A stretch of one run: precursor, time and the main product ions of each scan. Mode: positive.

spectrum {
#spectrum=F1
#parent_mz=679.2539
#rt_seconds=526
Mass,int
203.0535,17
337.1037,40
338.1091,13
365.1358,100
366.1390,19
393.0871,6
525.1858,4
581.2428,18
582.2449,7
637.2999,16
638.3087,7
639.3102,3
}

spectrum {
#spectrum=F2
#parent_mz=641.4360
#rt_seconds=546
Mass,int
242.8441,8
337.1064,8
389.2507,5
641.4314,100
}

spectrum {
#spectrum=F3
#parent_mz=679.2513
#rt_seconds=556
Mass,int
203.0508,11
337.1055,42
338.1106,9
365.1363,100
366.1412,25
}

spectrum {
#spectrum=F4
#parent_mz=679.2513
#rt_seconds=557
Mass,int
203.0511,12
337.1052,47
338.1073,10
365.0709,3
365.1361,100
366.1410,28
}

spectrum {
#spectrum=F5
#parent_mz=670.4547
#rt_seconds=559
Mass,int
203.0473,5
670.4537,100
}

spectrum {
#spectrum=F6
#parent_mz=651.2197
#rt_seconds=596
Mass,int
124.0872,7
149.0605,4
203.0527,8
298.3109,4
337.1053,68
338.1081,14
365.1360,19
366.1413,4
622.0289,100
623.0319,14
651.2208,3
}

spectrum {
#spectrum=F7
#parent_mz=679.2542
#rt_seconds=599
Mass,int
203.0509,5
337.1051,56
338.1082,16
365.1365,100
366.0977,4
366.1386,25
}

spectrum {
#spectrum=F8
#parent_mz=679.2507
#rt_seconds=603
Mass,int
203.0518,6
337.1050,51
338.1097,9
365.1360,100
366.1364,19
664.6311,3
}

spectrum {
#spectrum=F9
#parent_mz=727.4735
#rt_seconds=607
Mass,int
87.0447,14
198.8635,6
203.0530,8
337.1082,6
681.4727,8
704.4678,5
727.4697,100
}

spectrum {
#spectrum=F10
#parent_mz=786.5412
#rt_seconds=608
Mass,int
117.0915,6
184.0741,13
203.0544,10
337.1043,7
365.1346,20
366.1390,4
389.2521,5
447.2964,4
563.3849,3
621.4286,4
786.5367,100
}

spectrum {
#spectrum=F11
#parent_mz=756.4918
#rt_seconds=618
Mass,int
87.0471,5
184.0732,8
203.0523,5
337.1064,27
338.0935,4
365.0972,3
417.2500,4
599.4998,4
600.5216,4
649.4234,3
733.4847,5
734.0051,4
756.4941,100
}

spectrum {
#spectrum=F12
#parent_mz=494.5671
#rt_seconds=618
Mass,int
203.0502,10
318.7945,11
319.7945,5
336.8017,6
381.7929,5
426.7950,7
494.5629,100
}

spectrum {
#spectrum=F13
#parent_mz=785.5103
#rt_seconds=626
Mass,int
87.0457,6
184.0737,13
203.0536,11
337.1078,10
365.1072,6
533.3325,4
707.4514,4
762.5160,4
783.5397,4
785.5118,100
}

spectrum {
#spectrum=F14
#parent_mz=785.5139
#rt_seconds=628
Mass,int
87.0436,6
184.0764,13
337.1051,26
338.1054,5
365.1397,5
417.2478,5
591.3713,5
649.4219,7
785.5137,100
}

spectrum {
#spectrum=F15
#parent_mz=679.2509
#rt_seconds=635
Mass,int
203.0530,4
337.1055,56
338.1097,11
365.1358,100
366.1386,22
367.1453,4
}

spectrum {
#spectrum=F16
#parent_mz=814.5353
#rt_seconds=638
Mass,int
203.0544,10
203.1293,4
284.8153,10
337.1079,9
452.7254,6
792.0245,6
814.5327,100
}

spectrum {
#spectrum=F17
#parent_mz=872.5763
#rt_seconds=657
Mass,int
190.9007,7
200.1208,5
203.0532,12
342.7872,3
365.1207,6
417.2459,3
475.2898,4
533.3210,4
591.3756,5
649.4208,6
765.4926,3
823.5378,4
824.5455,3
872.5764,100
}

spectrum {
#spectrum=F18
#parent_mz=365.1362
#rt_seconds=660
Mass,int
105.0354,6
185.0377,5
203.0524,16
243.1005,12
365.1326,100
}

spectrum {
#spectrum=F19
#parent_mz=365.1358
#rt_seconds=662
Mass,int
105.0343,6
185.0409,6
203.0522,24
243.0964,5
365.1354,100
}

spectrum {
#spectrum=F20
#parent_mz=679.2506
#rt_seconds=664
Mass,int
203.0505,4
337.1050,46
338.1064,11
365.1365,100
366.1385,25
}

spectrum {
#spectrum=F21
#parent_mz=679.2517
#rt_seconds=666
Mass,int
203.0518,4
337.1038,43
338.1078,6
365.1366,100
366.1403,16
367.1435,4
}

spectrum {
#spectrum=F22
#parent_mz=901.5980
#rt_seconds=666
Mass,int
87.0459,4
203.0524,2
203.1279,3
337.1065,4
417.2443,4
475.2890,3
533.3386,3
591.3701,4
592.3767,3
649.4155,4
766.4992,2
882.5916,2
899.6188,3
901.5972,100
}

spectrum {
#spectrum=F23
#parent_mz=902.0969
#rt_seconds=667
Mass,int
87.0462,3
99.0834,3
337.1056,5
365.0885,3
475.2878,4
533.3312,5
534.3293,2
591.3671,4
649.4088,3
707.4554,4
765.5027,4
899.1118,3
900.1384,2
902.0977,100
}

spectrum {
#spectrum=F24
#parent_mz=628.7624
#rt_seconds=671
Mass,int
203.0509,7
365.1094,11
438.2924,7
628.7598,100
}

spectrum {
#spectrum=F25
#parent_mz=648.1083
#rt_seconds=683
Mass,int
337.1047,100
338.1090,15
648.1041,19
}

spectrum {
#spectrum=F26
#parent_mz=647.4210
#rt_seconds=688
Mass,int
203.0532,3
337.1047,100
338.1093,10
647.4229,24
}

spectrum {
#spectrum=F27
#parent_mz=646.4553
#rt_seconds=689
Mass,int
203.0485,4
337.1055,100
338.1096,8
632.0910,3
}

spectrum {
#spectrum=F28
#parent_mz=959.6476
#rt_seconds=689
Mass,int
157.1236,5
533.3291,6
563.3924,3
591.3838,3
649.4068,4
765.4922,5
881.5839,3
882.5601,3
957.1607,6
957.6624,4
959.6374,100
}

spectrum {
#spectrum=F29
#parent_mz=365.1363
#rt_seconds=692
Mass,int
105.0352,4
203.0499,13
243.0964,5
365.1347,100
}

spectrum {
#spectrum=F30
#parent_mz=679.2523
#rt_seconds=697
Mass,int
203.0492,6
337.1048,50
338.1064,9
365.1364,100
366.1389,23
677.4131,4
}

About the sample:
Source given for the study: food fermentation metagenome
Mass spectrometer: maXis
Preparation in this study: Ethanol extraction of fermented liquids; C18 reversed-phase UHPLC, Bruker maXis Impact, positive polarity LC-MS/MS.
Method: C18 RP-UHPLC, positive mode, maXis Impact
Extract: ethanol
Project: GFOP - Food - Plate3 fermentedLQ
MassIVE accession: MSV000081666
